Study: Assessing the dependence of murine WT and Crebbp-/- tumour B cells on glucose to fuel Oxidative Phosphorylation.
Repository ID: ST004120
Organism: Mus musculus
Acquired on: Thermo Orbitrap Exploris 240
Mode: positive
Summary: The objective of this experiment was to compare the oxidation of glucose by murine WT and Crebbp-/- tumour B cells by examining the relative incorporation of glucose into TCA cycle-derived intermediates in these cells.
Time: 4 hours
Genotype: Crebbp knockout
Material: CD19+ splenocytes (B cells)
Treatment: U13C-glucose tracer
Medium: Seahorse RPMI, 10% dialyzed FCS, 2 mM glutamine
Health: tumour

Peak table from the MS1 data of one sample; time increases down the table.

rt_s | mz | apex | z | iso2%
772 | 353.207 | 1.1e5 | - | -
773 | 226.180 | 7.5e4 | - | -
775 | 118.086 | 6.5e5 | - | -
776 | 710.508 | 6.8e4 | - | -
777 | 212.088 | 3.1e5 | - | -
777 | 212.138 | 6.4e4 | - | -
784 | 118.086 | 6.5e5 | - | -
785 | 194.085 | 8.5e5 | - | -
785 | 215.094 | 1.6e5 | - | -
786 | 621.444 | 1.4e5 | - | -
786 | 218.186 | 7.8e4 | - | -
793 | 252.049 | 5.0e4 | - | -
794 | 621.319 | 9.0e4 | - | -
794 | 176.924 | 5.9e4 | - | -
795 | 123.040 | 2.8e5 | - | -
797 | 212.053 | 5.2e4 | - | -
800 | 128.082 | 1.3e5 | - | -
801 | 621.068 | 5.1e4 | - | -
803 | 277.199 | 8.1e4 | - | -
804 | 123.040 | 2.8e5 | - | -
804 | 274.057 | 7.9e4 | - | -
805 | 215.094 | 1.5e5 | - | -
808 | 175.119 | 4.1e5 | - | -
808 | 421.174 | 5.9e4 | - | -
810 | 194.085 | 8.7e5 | - | -
813 | 118.086 | 6.2e5 | - | -
815 | 301.147 | 8.1e4 | - | -
816 | 102.055 | 2.3e5 | - | -
817 | 212.109 | 5.7e4 | - | -
818 | 511.733 | 1.6e5 | - | -
819 | 290.035 | 1.4e5 | - | -
819 | 621.695 | 7.6e4 | - | -
821 | 212.090 | 3.1e5 | - | -
825 | 101.079 | 3.7e5 | - | -
828 | 291.069 | 1.5e5 | - | -
829 | 118.086 | 6.6e5 | - | -
829 | 123.040 | 2.6e5 | - | -
829 | 215.094 | 1.5e5 | 1 | -
831 | 292.142 | 9.6e4 | - | -
835 | 118.086 | 6.1e5 | - | -
836 | 621.193 | 7.1e4 | - | -
836 | 100.074 | 6.2e4 | - | -
837 | 621.319 | 1.1e5 | - | -
840 | 212.109 | 5.2e4 | - | -
841 | 212.088 | 2.8e5 | - | -
841 | 827.922 | 7.6e4 | - | -
842 | 139.018 | 2.2e5 | - | -
842 | 621.570 | 6.9e4 | - | -
843 | 512.235 | 9.0e4 | - | -
844 | 197.017 | 7.9e4 | - | -
845 | 118.086 | 6.2e5 | - | -
845 | 710.652 | 6.8e4 | - | -
847 | 97.991 | 3.8e5 | - | -
847 | 709.935 | 1.2e5 | - | -
848 | 194.085 | 9.9e5 | - | -
848 | 186.124 | 3.7e5 | - | -
851 | 274.994 | 5.9e4 | - | -
852 | 194.085 | 8.4e5 | - | -
852 | 89.107 | 5.1e4 | - | -
853 | 186.124 | 3.0e5 | - | -
853 | 198.906 | 7.1e4 | - | -
854 | 250.051 | 6.8e5 | - | -
855 | 101.079 | 3.7e5 | - | -
855 | 212.053 | 5.6e4 | - | -
856 | 445.165 | 7.2e5 | - | -
856 | 212.088 | 3.1e5 | - | -
856 | 215.094 | 1.5e5 | - | -
858 | 212.105 | 1.4e5 | - | -
858 | 461.139 | 8.4e4 | - | -
858 | 212.138 | 5.7e4 | - | -
859 | 212.089 | 2.7e5 | - | -
860 | 193.095 | 1.1e5 | - | -
861 | 621.569 | 5.1e4 | - | -
861 | 375.938 | 5.1e4 | - | -
862 | 123.040 | 2.4e5 | - | -
862 | 446.169 | 1.1e5 | - | -
862 | 273.960 | 8.5e4 | - | -
862 | 343.165 | 7.9e4 | - | -
862 | 621.194 | 6.9e4 | - | -
862 | 251.054 | 6.8e4 | - | -
863 | 194.085 | 8.4e5 | - | -
865 | 97.991 | 3.2e5 | - | -
866 | 100.077 | 1.4e5 | - | -
866 | 502.728 | 9.7e4 | - | -
867 | 233.968 | 5.5e4 | - | -
868 | 212.103 | 2.4e5 | - | -
868 | 290.123 | 1.5e5 | 1 | -
868 | 198.001 | 8.6e4 | - | -
869 | 119.040 | 6.0e4 | - | -
870 | 118.086 | 6.2e5 | - | -
870 | 186.124 | 3.0e5 | - | -
870 | 137.984 | 6.0e4 | - | -
871 | 297.960 | 5.5e4 | - | -
872 | 122.006 | 8.0e4 | - | -
873 | 118.086 | 5.9e5 | - | -
873 | 656.253 | 1.0e5 | - | -
873 | 72.081 | 8.1e4 | - | -
873 | 351.938 | 6.5e4 | - | -
874 | 447.161 | 7.1e4 | - | -
875 | 406.189 | 6.8e5 | 2 | -
875 | 236.073 | 2.0e5 | - | -
875 | 621.444 | 8.4e4 | - | -
875 | 397.686 | 8.1e4 | - | -
876 | 709.648 | 5.2e4 | - | -
876 | 235.080 | 3.1e5 | - | -
877 | 128.954 | 3.4e5 | - | -
877 | 339.621 | 1.1e5 | - | -
879 | 194.085 | 8.1e5 | - | -
879 | 405.200 | 4.0e5 | - | -
879 | 136.950 | 5.7e4 | - | -
880 | 212.089 | 3.1e5 | - | -
880 | 96.957 | 1.3e5 | - | -
880 | 374.904 | 7.9e4 | - | -
881 | 216.066 | 7.0e4 | - | -
881 | 238.898 | 6.0e4 | - | -
881 | 376.018 | 5.3e4 | - | -
882 | 397.184 | 2.1e5 | - | -
882 | 120.972 | 6.7e4 | - | -
882 | 621.570 | 5.6e4 | - | -
883 | 356.006 | 8.9e4 | - | -
884 | 128.954 | 7.1e5 | - | -
884 | 296.926 | 9.5e4 | - | -
886 | 362.898 | 8.2e4 | - | -
887 | 118.086 | 5.7e5 | - | -
887 | 218.949 | 1.0e5 | - | -
888 | 95.061 | 1.0e6 | - | -
888 | 212.099 | 5.0e5 | - | -
888 | 202.922 | 3.2e5 | - | -
888 | 162.929 | 2.2e5 | - | -
888 | 186.944 | 1.7e5 | - | -
888 | 600.284 | 1.5e5 | 1 | -
888 | 140.972 | 8.2e4 | - | -
888 | 260.880 | 6.3e4 | - | -
889 | 164.930 | 3.1e5 | - | -
889 | 263.146 | 9.3e4 | - | -
889 | 144.927 | 6.5e4 | - | -
889 | 100.078 | 5.9e4 | - | -
890 | 268.893 | 2.5e5 | - | -
890 | 424.024 | 5.3e4 | - | -
891 | 296.052 | 1.9e5 | - | -
891 | 308.886 | 1.8e5 | - | -
891 | 402.016 | 1.2e5 | - | -
891 | 284.921 | 5.4e4 | - | -
892 | 186.912 | 2.5e5 | - | -
892 | 266.897 | 1.8e5 | - | -
892 | 362.023 | 1.6e5 | - | -
892 | 292.908 | 1.4e5 | - | -
892 | 484.896 | 1.3e5 | - | -
892 | 226.937 | 1.3e5 | - | -
892 | 180.964 | 1.3e5 | - | -
892 | 290.884 | 6.3e4 | - | -
893 | 226.904 | 2.9e5 | - | -
893 | 546.793 | 9.0e4 | - | -
893 | 414.850 | 8.6e4 | - | -
893 | 480.822 | 8.4e4 | - | -
893 | 398.873 | 8.1e4 | - | -
893 | 332.869 | 8.0e4 | - | -
893 | 286.928 | 6.6e4 | - | -
893 | 206.943 | 5.5e4 | - | -
893 | 438.859 | 5.1e4 | - | -
894 | 374.858 | 1.5e5 | - | -
894 | 358.880 | 9.8e4 | - | -
894 | 406.202 | 8.9e4 | - | -
894 | 378.879 | 8.9e4 | - | -
894 | 464.845 | 7.9e4 | - | -
894 | 440.830 | 7.3e4 | - | -
894 | 460.841 | 6.2e4 | - | -
895 | 312.908 | 7.9e4 | - | -
895 | 444.851 | 5.6e4 | - | -
899 | 194.118 | 1.0e6 | - | -
899 | 582.273 | 1.5e5 | - | -
903 | 128.949 | 2.4e5 | - | -
903 | 126.055 | 6.1e4 | - | -
903 | 128.945 | 5.8e4 | - | -
904 | 79.648 | 7.4e4 | - | -
904 | 125.071 | 5.8e4 | - | -
904 | 316.188 | 5.6e4 | - | -
905 | 292.876 | 1.1e5 | - | -
905 | 175.133 | 5.9e4 | - | -
906 | 274.900 | 3.7e5 | - | -
906 | 870.703 | 1.0e5 | - | -
906 | 530.817 | 8.2e4 | - | -
907 | 885.297 | 2.2e5 | 2 | -
907 | 675.341 | 2.2e5 | 2 | -
907 | 256.059 | 1.9e5 | - | -
907 | 708.314 | 1.7e5 | - | -
907 | 168.953 | 1.3e5 | - | -
908 | 895.786 | 5.8e5 | - | -
908 | 169.949 | 5.5e5 | - | -
908 | 404.887 | 3.7e5 | - | -
908 | 854.296 | 3.2e5 | - | -
908 | 539.847 | 2.7e5 | - | -
908 | 699.798 | 1.9e5 | 1 | -
908 | 896.288 | 1.8e5 | - | -
908 | 633.349 | 1.6e5 | - | -
908 | 761.798 | 1.6e5 | - | -
908 | 226.993 | 1.6e5 | - | -
908 | 686.833 | 1.6e5 | - | -
908 | 579.866 | 1.5e5 | - | -
908 | 602.850 | 1.4e5 | - | -
908 | 75.201 | 1.3e5 | - | -
908 | 678.772 | 1.2e5 | - | -
908 | 748.332 | 1.2e5 | - | -
908 | 731.754 | 1.1e5 | - | -
908 | 85.221 | 1.1e5 | - | -
908 | 719.305 | 1.1e5 | - | -
908 | 711.758 | 1.1e5 | - | -
908 | 435.856 | 1.1e5 | - | -
908 | 79.725 | 7.3e4 | - | -
908 | 111.712 | 6.1e4 | - | -
909 | 358.919 | 1.0e6 | - | -
909 | 212.936 | 9.9e5 | - | -
909 | 862.813 | 8.0e5 | 1 | 9
909 | 696.821 | 7.7e5 | 1 | -
909 | 234.926 | 7.3e5 | - | -
909 | 705.839 | 6.0e5 | 1 | -
909 | 274.920 | 4.7e5 | - | -
909 | 844.776 | 4.2e5 | - | -
909 | 770.314 | 2.6e5 | - | -
909 | 729.794 | 2.5e5 | - | -
909 | 340.868 | 2.1e5 | - | -
909 | 274.923 | 2.0e5 | - | -
909 | 781.305 | 1.9e5 | 2 | -
909 | 728.823 | 1.7e5 | - | -
909 | 82.090 | 1.2e5 | - | -
909 | 209.973 | 1.2e5 | - | -
909 | 886.768 | 1.1e5 | - | -
909 | 378.879 | 9.8e4 | - | -
909 | 541.820 | 8.9e4 | - | -
909 | 168.916 | 8.1e4 | - | -
909 | 100.721 | 6.7e4 | - | -
909 | 504.850 | 6.6e4 | - | -
909 | 84.314 | 6.1e4 | - | -
910 | 643.839 | 9.2e5 | 1 | -
910 | 782.776 | 8.2e5 | 1 | -
910 | 780.803 | 8.0e5 | 1 | -
910 | 442.901 | 7.6e5 | - | -
910 | 612.839 | 6.7e5 | - | -
910 | 747.831 | 6.6e5 | - | -
910 | 804.758 | 5.5e5 | - | -
910 | 789.822 | 5.4e5 | 1 | -
910 | 581.838 | 4.8e5 | - | -
910 | 590.857 | 4.8e5 | - | -
910 | 623.830 | 4.1e5 | - | -
910 | 698.768 | 4.0e5 | - | -
910 | 621.857 | 3.5e5 | - | -
910 | 70.317 | 3.3e5 | - | -
910 | 79.648 | 3.1e5 | - | -
910 | 497.856 | 2.2e5 | - | -
910 | 88.979 | 2.2e5 | - | -
910 | 645.812 | 2.0e5 | - | -
910 | 696.852 | 1.9e5 | - | -
910 | 644.341 | 1.8e5 | 2 | -
910 | 697.323 | 1.7e5 | 2 | -
910 | 656.803 | 1.7e5 | - | -
910 | 824.767 | 1.7e5 | - | -
910 | 832.314 | 1.5e5 | 2 | -
910 | 874.305 | 1.5e5 | - | -
910 | 203.085 | 1.4e5 | - | -
910 | 442.875 | 1.4e5 | - | -
910 | 591.358 | 1.4e5 | - | -
910 | 706.341 | 1.4e5 | 2 | -
910 | 625.789 | 1.2e5 | - | -
910 | 292.921 | 1.1e5 | - | -
910 | 666.322 | 1.0e5 | 2 | -
910 | 605.793 | 1.0e5 | - | -
910 | 624.331 | 9.8e4 | - | -
910 | 226.936 | 9.5e4 | - | -
910 | 792.296 | 9.2e4 | 2 | -
910 | 750.304 | 8.9e4 | 2 | -
910 | 234.081 | 8.8e4 | - | -
910 | 91.422 | 8.1e4 | - | -
910 | 572.807 | 7.9e4 | - | -
910 | 751.776 | 7.6e4 | - | -
910 | 462.147 | 6.4e4 | - | -
910 | 760.794 | 1.0e6 | - | -
910 | 720.776 | 7.7e5 | - | -
910 | 398.885 | 6.8e5 | - | -
910 | 601.848 | 6.2e5 | - | -
910 | 707.812 | 5.9e5 | - | -
910 | 864.786 | 5.6e5 | 1 | -
910 | 831.813 | 5.5e5 | - | -
910 | 801.314 | 4.2e5 | 2 | -
910 | 749.803 | 4.0e5 | 1 | -
910 | 170.950 | 3.9e5 | - | -
910 | 812.305 | 3.9e5 | 2 | -
910 | 764.740 | 3.8e5 | - | -
910 | 634.821 | 3.2e5 | - | -
910 | 843.305 | 3.2e5 | 2 | -
910 | 718.803 | 2.8e5 | - | -
910 | 603.821 | 2.8e5 | - | -
910 | 802.785 | 2.7e5 | - | -
910 | 686.331 | 2.6e5 | - | -
910 | 739.314 | 2.5e5 | 2 | -
910 | 813.776 | 2.1e5 | - | -
910 | 790.323 | 1.9e5 | 2 | -
910 | 561.829 | 1.4e5 | - | -
910 | 77.206 | 1.3e5 | - | -
910 | 85.221 | 1.2e5 | - | -
910 | 250.949 | 1.1e5 | - | -
910 | 163.133 | 1.0e5 | - | -
910 | 77.644 | 9.4e4 | - | -
910 | 119.070 | 9.2e4 | - | -
910 | 79.725 | 9.1e4 | - | -
910 | 583.811 | 9.0e4 | - | -
910 | 95.219 | 6.9e4 | - | -
910 | 332.869 | 6.6e4 | - | -
910 | 85.535 | 6.0e4 | - | -
911 | 658.775 | 9.7e5 | 1 | 6
911 | 665.821 | 5.2e5 | 1 | -
911 | 420.867 | 5.1e5 | - | -
911 | 106.972 | 4.8e5 | - | -
911 | 873.804 | 4.4e5 | - | -
911 | 728.323 | 4.0e5 | - | -
911 | 791.794 | 3.9e5 | 1 | -
911 | 833.786 | 3.8e5 | - | -
911 | 354.896 | 3.7e5 | - | -
911 | 826.740 | 2.9e5 | - | -
911 | 72.759 | 2.5e5 | - | -
911 | 742.757 | 2.4e5 | - | -
911 | 717.332 | 2.3e5 | - | -
911 | 122.058 | 2.1e5 | - | -
911 | 466.856 | 1.8e5 | - | -
911 | 687.803 | 1.8e5 | - | -
911 | 519.838 | 1.8e5 | - | -
911 | 317.916 | 1.7e5 | - | -
911 | 318.887 | 1.6e5 | - | -
911 | 740.785 | 1.6e5 | - | -
911 | 613.340 | 1.4e5 | 2 | -
911 | 667.794 | 1.4e5 | - | -
911 | 664.350 | 1.4e5 | - | -
911 | 98.311 | 1.0e5 | - | -
911 | 866.733 | 9.7e4 | - | -
911 | 80.869 | 7.3e4 | - | -
911 | 594.807 | 7.0e4 | - | -
911 | 70.755 | 7.0e4 | - | -
911 | 106.216 | 6.5e4 | - | -
911 | 90.201 | 6.0e4 | - | -
912 | 212.033 | 8.3e5 | - | -
912 | 274.936 | 8.2e5 | - | -
912 | 234.911 | 7.6e5 | - | -
912 | 274.902 | 5.4e5 | - | -
912 | 663.848 | 5.2e5 | - | -
912 | 559.856 | 3.5e5 | - | -
912 | 168.942 | 3.2e5 | - | -
912 | 695.852 | 3.0e5 | - | -
912 | 759.323 | 3.0e5 | 2 | -
912 | 234.908 | 2.6e5 | - | -
912 | 340.869 | 2.4e5 | - | -
912 | 771.786 | 2.2e5 | - | -
912 | 875.777 | 2.1e5 | - | -
912 | 550.838 | 2.0e5 | - | -
912 | 528.856 | 2.0e5 | - | -
912 | 102.974 | 1.7e5 | - | -
912 | 655.331 | 1.7e5 | - | -
912 | 382.905 | 1.6e5 | - | -
912 | 252.025 | 1.6e5 | - | -
912 | 234.931 | 1.6e5 | - | -
912 | 517.865 | 1.1e5 | - | -
912 | 499.829 | 9.9e4 | - | -
912 | 678.787 | 9.2e4 | - | -
912 | 676.831 | 8.9e4 | - | -
912 | 86.537 | 8.4e4 | - | -
912 | 477.847 | 7.9e4 | - | -
912 | 443.905 | 7.8e4 | - | -
912 | 168.977 | 6.3e4 | - | -
913 | 166.975 | 2.3e5 | - | -
913 | 865.288 | 2.0e5 | - | -
913 | 855.767 | 1.5e5 | - | -
913 | 128.962 | 1.1e5 | - | -
913 | 896.789 | 9.9e4 | - | -
913 | 870.704 | 7.1e4 | - | -
913 | 414.851 | 6.3e4 | - | -
913 | 709.785 | 5.8e4 | - | -
914 | 128.957 | 6.1e5 | - | -
914 | 128.957 | 6.0e5 | - | -
914 | 823.296 | 2.0e5 | - | -
914 | 866.758 | 1.5e5 | - | -
914 | 780.836 | 8.9e4 | - | -
914 | 128.963 | 7.9e4 | - | -
914 | 316.921 | 7.6e4 | - | -
914 | 286.928 | 7.1e4 | - | -
914 | 748.833 | 7.0e4 | - | -
914 | 186.957 | 6.5e4 | - | -
915 | 168.950 | 3.0e5 | - | -
915 | 266.897 | 8.1e4 | - | -
915 | 308.886 | 7.8e4 | - | -
915 | 731.753 | 7.4e4 | - | -
915 | 109.076 | 7.4e4 | - | -
915 | 271.188 | 6.5e4 | - | -
915 | 126.103 | 5.7e4 | - | -
916 | 101.079 | 4.0e5 | - | -
916 | 234.912 | 3.1e5 | - | -
916 | 137.107 | 7.1e4 | - | -
916 | 173.078 | 5.7e4 | - | -
916 | 316.188 | 5.5e4 | - | -
917 | 402.016 | 5.6e4 | - | -
917 | 89.071 | 5.1e4 | - | -
918 | 406.203 | 7.8e4 | - | -
919 | 72.081 | 5.4e4 | - | -
